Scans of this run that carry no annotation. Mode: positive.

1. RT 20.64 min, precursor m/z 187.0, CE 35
88.2 / 3
97.0 / 16
115.1 / 30
125.1 / 22
129.0 / 9
143.0 / 20
145.9 / 100
164.0 / 8
169.1 / 4

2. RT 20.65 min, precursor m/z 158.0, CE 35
107.1 / 26
117.0 / 100

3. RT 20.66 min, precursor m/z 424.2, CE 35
141.0 / 16
159.2 / 3
213.1 / 2
230.5 / 3
231.2 / 9
249.0 / 42
267.2 / 2
335.0 / 5
352.5 / 12
353.3 / 12
370.2 / 6
371.0 / 32
388.0 / 21
388.9 / 100
406.3 / 6
407.0 / 7
414.7 / 2

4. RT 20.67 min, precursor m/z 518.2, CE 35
162.0 / 6
179.0 / 17
193.2 / 3
286.1 / 5
308.1 / 15
387.2 / 3
389.1 / 100
390.2 / 13
443.2 / 4
500.3 / 3

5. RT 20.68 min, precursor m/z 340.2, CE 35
105.0 / 5
127.1 / 5
230.5 / 8
231.1 / 35
248.1 / 3
248.9 / 17
280.3 / 3
287.0 / 27
304.3 / 34
305.0 / 100
322.3 / 4

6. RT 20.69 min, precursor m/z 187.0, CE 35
88.1 / 3
97.0 / 16
115.0 / 30
125.0 / 24
129.1 / 8
142.1 / 3
143.1 / 20
146.0 / 100
163.8 / 10
169.1 / 5

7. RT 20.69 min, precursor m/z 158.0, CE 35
107.0 / 31
117.0 / 100

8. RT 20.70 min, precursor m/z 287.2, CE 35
86.2 / 11
112.2 / 8
127.2 / 8
130.1 / 10
132.1 / 14
157.2 / 2
158.2 / 29
177.2 / 2
182.2 / 29
183.1 / 4
200.2 / 53
224.6 / 2
228.3 / 6
231.2 / 16
241.1 / 21
243.3 / 4
246.2 / 2
259.1 / 4
269.1 / 100
270.2 / 9

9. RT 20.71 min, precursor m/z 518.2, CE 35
162.0 / 6
179.1 / 18
193.2 / 3
286.1 / 4
308.1 / 17
389.0 / 100
390.1 / 11
443.2 / 4
500.2 / 3

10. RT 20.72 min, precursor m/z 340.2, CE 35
105.1 / 4
127.1 / 3
231.0 / 34
248.4 / 5
249.1 / 12
266.1 / 2
286.9 / 21
304.1 / 19
304.9 / 100
322.2 / 3

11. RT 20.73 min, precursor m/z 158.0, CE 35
107.0 / 26
117.0 / 100

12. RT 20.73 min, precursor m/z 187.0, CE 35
88.2 / 3
97.0 / 17
115.0 / 28
125.1 / 24
129.0 / 10
142.9 / 23
146.0 / 100
164.0 / 8
169.2 / 4

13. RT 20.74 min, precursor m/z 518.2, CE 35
162.0 / 5
179.1 / 15
193.1 / 2
286.2 / 5
308.1 / 13
389.1 / 100
390.1 / 19
443.2 / 4

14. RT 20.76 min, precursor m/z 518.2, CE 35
162.0 / 5
179.0 / 19
193.2 / 3
286.1 / 5
308.1 / 19
387.2 / 2
389.1 / 100
390.1 / 11
443.2 / 4
500.2 / 3

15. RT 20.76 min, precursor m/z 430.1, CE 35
147.2 / 3
358.9 / 3
377.0 / 14
394.4 / 17
395.0 / 100
412.1 / 18
412.8 / 58

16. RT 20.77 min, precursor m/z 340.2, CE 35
105.1 / 5
127.0 / 4
231.0 / 33
248.2 / 2
249.0 / 14
280.3 / 3
287.0 / 19
304.2 / 15
304.9 / 100
322.2 / 4

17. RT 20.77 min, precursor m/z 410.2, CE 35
249.0 / 13
338.3 / 3
356.9 / 12
374.3 / 9
375.0 / 49
391.3 / 6
392.0 / 8
392.7 / 100
401.0 / 2

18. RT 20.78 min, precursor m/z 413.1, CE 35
147.0 / 4
353.2 / 3
359.0 / 2
376.9 / 15
394.9 / 100

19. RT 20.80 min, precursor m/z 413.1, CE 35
147.2 / 7
353.3 / 4
359.0 / 4
377.0 / 16
394.5 / 37
395.2 / 100
404.1 / 2

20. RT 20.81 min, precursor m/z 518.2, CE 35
162.0 / 7
179.0 / 21
193.2 / 4
286.1 / 6
308.1 / 16
389.1 / 100
443.3 / 4

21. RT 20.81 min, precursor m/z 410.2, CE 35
248.4 / 3
249.0 / 10
339.1 / 3
357.0 / 7
374.8 / 46
391.3 / 3
392.6 / 100
401.1 / 2

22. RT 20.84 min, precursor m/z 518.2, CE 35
162.1 / 7
179.0 / 22
193.2 / 4
211.0 / 3
286.2 / 7
308.1 / 18
389.2 / 100
443.3 / 5
500.3 / 3

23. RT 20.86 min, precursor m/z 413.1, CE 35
147.1 / 3
277.1 / 6
283.2 / 4
353.2 / 6
358.9 / 3
367.0 / 3
369.3 / 3
377.0 / 13
394.2 / 17
395.0 / 100
396.0 / 3
404.2 / 3

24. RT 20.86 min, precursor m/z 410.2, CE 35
249.0 / 13
338.9 / 3
356.4 / 3
357.0 / 11
374.4 / 8
375.1 / 45
390.0 / 2
391.7 / 4
392.6 / 100
400.7 / 4

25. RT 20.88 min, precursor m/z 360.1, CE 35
127.0 / 3
145.0 / 10
231.1 / 16
248.9 / 100
266.0 / 44

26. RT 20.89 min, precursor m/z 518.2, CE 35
162.1 / 5
179.1 / 20
193.2 / 3
211.1 / 2
269.2 / 3
286.2 / 6
308.1 / 15
389.1 / 100
443.3 / 4
500.1 / 3

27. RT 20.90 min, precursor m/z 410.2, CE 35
211.6 / 2
213.0 / 2
231.1 / 3
248.4 / 5
249.0 / 7
263.3 / 4
264.9 / 4
288.9 / 3
338.9 / 8
356.8 / 21
363.1 / 3
364.1 / 4
369.1 / 5
373.3 / 3
374.5 / 19
375.2 / 22
387.9 / 5
391.7 / 25
392.8 / 100
400.8 / 4

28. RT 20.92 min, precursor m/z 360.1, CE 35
127.1 / 3
145.0 / 8
231.0 / 17
248.8 / 100
249.9 / 3
266.0 / 40
289.0 / 3
340.9 / 3

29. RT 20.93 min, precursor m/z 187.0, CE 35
88.2 / 2
97.0 / 15
115.1 / 32
125.1 / 25
129.1 / 8
142.9 / 23
146.0 / 100
163.9 / 10
169.1 / 3

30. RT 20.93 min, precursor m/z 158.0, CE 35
107.0 / 28
117.0 / 100

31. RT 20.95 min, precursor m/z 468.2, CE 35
320.3 / 2
362.2 / 9
380.3 / 49
382.2 / 3
406.2 / 10
424.2 / 100

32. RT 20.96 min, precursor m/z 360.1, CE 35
127.0 / 3
145.0 / 9
231.2 / 21
248.3 / 16
248.9 / 100
249.9 / 4
266.0 / 51
289.0 / 3
300.3 / 2
341.2 / 4
342.2 / 2

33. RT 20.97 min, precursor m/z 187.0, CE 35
88.1 / 3
97.0 / 17
115.0 / 27
125.1 / 23
129.0 / 8
142.2 / 2
143.1 / 19
145.9 / 100
163.9 / 8
169.1 / 3

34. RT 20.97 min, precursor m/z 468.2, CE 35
320.2 / 3
362.2 / 9
380.2 / 52
382.3 / 3
406.3 / 10
424.2 / 100
450.2 / 2

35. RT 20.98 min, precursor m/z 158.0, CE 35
107.0 / 25
117.0 / 100

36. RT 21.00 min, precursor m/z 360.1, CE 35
127.1 / 4
145.0 / 8
229.0 / 3
231.0 / 19
248.2 / 14
248.9 / 100
250.0 / 4
266.0 / 49
267.1 / 3
289.0 / 3
300.2 / 5
341.2 / 5
342.1 / 4
343.0 / 3

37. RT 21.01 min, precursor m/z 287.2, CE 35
86.2 / 45
97.3 / 3
112.2 / 4
126.2 / 14
130.1 / 36
132.1 / 96
172.4 / 2
182.3 / 62
200.2 / 100
210.2 / 5
228.2 / 31
241.3 / 43
269.2 / 7

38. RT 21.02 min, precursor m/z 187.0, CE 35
88.1 / 3
97.0 / 18
115.0 / 31
125.0 / 26
129.0 / 9
136.1 / 2
142.4 / 4
143.1 / 19
146.0 / 100
164.0 / 8
169.1 / 4

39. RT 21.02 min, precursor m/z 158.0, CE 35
107.0 / 27
117.1 / 100

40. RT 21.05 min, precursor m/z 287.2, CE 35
86.2 / 69
87.3 / 5
97.2 / 3
112.2 / 4
126.3 / 14
130.1 / 47
131.3 / 7
132.2 / 96
133.2 / 9
182.2 / 69
183.3 / 12
200.1 / 100
201.2 / 18
210.0 / 4
228.1 / 28
229.3 / 5
241.3 / 37
242.3 / 9

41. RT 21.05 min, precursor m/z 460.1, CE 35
145.3 / 3
177.1 / 30
195.1 / 11
211.2 / 2
285.2 / 2
389.0 / 6
406.4 / 3
407.0 / 10
423.3 / 4
424.2 / 14
425.0 / 100
441.0 / 4
441.9 / 2
442.6 / 21
450.9 / 3

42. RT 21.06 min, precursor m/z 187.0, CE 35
88.1 / 4
97.0 / 17
115.0 / 31
125.1 / 24
129.0 / 9
142.2 / 2
143.0 / 20
146.0 / 100
164.0 / 9
169.1 / 3

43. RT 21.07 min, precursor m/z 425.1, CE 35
127.1 / 3
145.1 / 14
177.2 / 100
195.0 / 3
213.0 / 3
229.2 / 6
230.4 / 3
261.1 / 4
285.1 / 4
303.1 / 3
321.1 / 23
343.2 / 2
356.2 / 4
356.8 / 2
389.0 / 3
406.9 / 18

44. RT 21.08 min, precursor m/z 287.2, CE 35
86.1 / 72
87.3 / 2
112.2 / 9
126.1 / 13
130.1 / 46
131.6 / 10
132.3 / 100
133.3 / 8
182.2 / 65
183.1 / 7
186.2 / 3
200.1 / 92
201.2 / 17
210.2 / 4
228.2 / 29
229.1 / 4
241.2 / 47
242.3 / 6

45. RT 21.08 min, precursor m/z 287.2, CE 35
86.1 / 61
87.2 / 7
97.2 / 3
112.2 / 8
126.1 / 12
130.1 / 41
131.3 / 9
132.1 / 100
133.2 / 15
182.2 / 58
183.2 / 21
200.1 / 99
201.2 / 27
210.1 / 3
228.2 / 29
229.3 / 12
241.3 / 37
242.3 / 16

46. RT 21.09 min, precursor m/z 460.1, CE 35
145.1 / 3
177.0 / 27
195.1 / 11
241.2 / 2
285.2 / 4
303.0 / 2
388.9 / 7
406.3 / 3
407.1 / 11
424.1 / 22
425.1 / 100
441.4 / 3
442.1 / 11
442.8 / 17

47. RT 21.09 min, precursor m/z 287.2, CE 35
86.1 / 100
87.1 / 49
126.3 / 20
127.2 / 9
130.2 / 43
131.2 / 38
132.2 / 92
133.2 / 85
134.2 / 53
182.1 / 46
183.1 / 65
184.2 / 61
185.2 / 9
200.1 / 45
201.1 / 90
202.2 / 94
229.1 / 26
230.2 / 57
241.3 / 20
242.3 / 22
243.4 / 45
271.1 / 15

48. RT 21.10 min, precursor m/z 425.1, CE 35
127.1 / 3
145.0 / 14
177.1 / 100
213.0 / 3
219.2 / 3
229.0 / 4
243.2 / 2
285.1 / 3
303.1 / 2
321.0 / 25
356.2 / 4
389.1 / 5
406.9 / 17

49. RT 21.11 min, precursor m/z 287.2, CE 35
86.1 / 66
87.2 / 4
97.3 / 3
112.2 / 6
126.2 / 12
130.1 / 40
132.1 / 100
133.3 / 6
182.2 / 62
183.2 / 6
200.1 / 82
201.2 / 12
210.1 / 6
228.2 / 20
229.3 / 3
241.2 / 34
242.3 / 4

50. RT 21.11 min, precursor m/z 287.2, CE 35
86.2 / 60
87.3 / 7
97.1 / 4
112.1 / 5
126.1 / 12
130.1 / 45
131.2 / 6
132.1 / 100
133.1 / 14
182.1 / 65
183.2 / 17
200.1 / 100
201.1 / 20
210.0 / 4
228.1 / 29
229.2 / 7
241.2 / 34
242.3 / 14

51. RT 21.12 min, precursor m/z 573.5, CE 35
287.2 / 100

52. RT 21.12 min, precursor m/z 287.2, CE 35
86.1 / 55
87.1 / 47
97.3 / 5
126.2 / 9
127.2 / 6
130.2 / 22
131.2 / 25
132.2 / 87
133.1 / 54
134.2 / 37
182.2 / 25
183.1 / 33
184.1 / 56
185.2 / 6
200.1 / 17
201.2 / 100
202.1 / 76
229.2 / 17
230.1 / 26
241.4 / 15
242.3 / 17
243.2 / 40

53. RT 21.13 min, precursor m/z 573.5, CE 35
287.2 / 100
288.2 / 56

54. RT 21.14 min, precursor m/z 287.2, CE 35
86.2 / 68
87.3 / 3
97.2 / 4
112.2 / 5
126.2 / 13
130.2 / 35
131.6 / 9
132.2 / 96
133.2 / 10
182.1 / 69
183.2 / 10
186.2 / 3
200.0 / 100
201.1 / 16
210.1 / 3
228.2 / 29
229.2 / 3
241.3 / 35
242.3 / 12

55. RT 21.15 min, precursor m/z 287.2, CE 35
86.1 / 64
87.2 / 5
97.1 / 3
112.2 / 6
126.3 / 14
130.1 / 38
131.2 / 5
132.2 / 94
133.3 / 11
182.2 / 62
183.2 / 14
200.1 / 100
201.2 / 15
210.1 / 5
228.3 / 29
229.3 / 4
241.3 / 35
242.4 / 8

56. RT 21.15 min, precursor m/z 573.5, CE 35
287.2 / 100

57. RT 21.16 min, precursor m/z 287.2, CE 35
86.1 / 65
87.2 / 42
88.3 / 6
112.1 / 6
126.1 / 11
127.2 / 10
130.1 / 30
131.1 / 22
132.1 / 100
133.1 / 75
134.2 / 48
182.2 / 36
183.2 / 48
184.2 / 43
200.1 / 33
201.1 / 75
202.2 / 84
229.3 / 18
230.2 / 35
241.2 / 10
242.2 / 28
243.4 / 39

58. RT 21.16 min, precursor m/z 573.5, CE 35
287.3 / 100
288.3 / 35

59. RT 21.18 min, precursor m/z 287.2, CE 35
86.2 / 63
87.2 / 5
112.1 / 7
126.1 / 16
127.3 / 3
130.2 / 45
132.0 / 100
133.1 / 4
140.2 / 3
182.2 / 62
183.3 / 11
200.1 / 96
201.1 / 9
210.2 / 4
228.3 / 27
229.1 / 4
241.3 / 35
242.3 / 10

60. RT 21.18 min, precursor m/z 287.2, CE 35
86.2 / 67
87.2 / 8
112.2 / 8
126.1 / 15
127.1 / 3
130.1 / 40
132.1 / 100
133.1 / 15
182.2 / 59
183.2 / 21
200.1 / 97
201.1 / 28
210.1 / 7
228.1 / 26
229.1 / 12
241.2 / 40
242.2 / 14

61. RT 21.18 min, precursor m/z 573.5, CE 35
287.2 / 100

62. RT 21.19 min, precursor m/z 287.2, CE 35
86.2 / 67
87.3 / 36
88.2 / 7
126.2 / 14
130.2 / 28
131.1 / 25
132.2 / 92
133.2 / 74
134.2 / 61
182.2 / 25
183.2 / 49
184.2 / 58
200.1 / 38
201.2 / 77
202.2 / 100
212.0 / 7
228.3 / 8
229.2 / 14
230.2 / 36
241.3 / 19
242.3 / 25
243.3 / 45

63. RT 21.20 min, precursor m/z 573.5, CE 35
287.3 / 100
288.3 / 66

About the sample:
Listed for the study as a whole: Physcomitrium patens, blank sample
Instrument: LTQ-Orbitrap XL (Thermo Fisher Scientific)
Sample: tissue: gametophore; treatment: control; strain: Gransden; organism: Physcomitrium patens
Project: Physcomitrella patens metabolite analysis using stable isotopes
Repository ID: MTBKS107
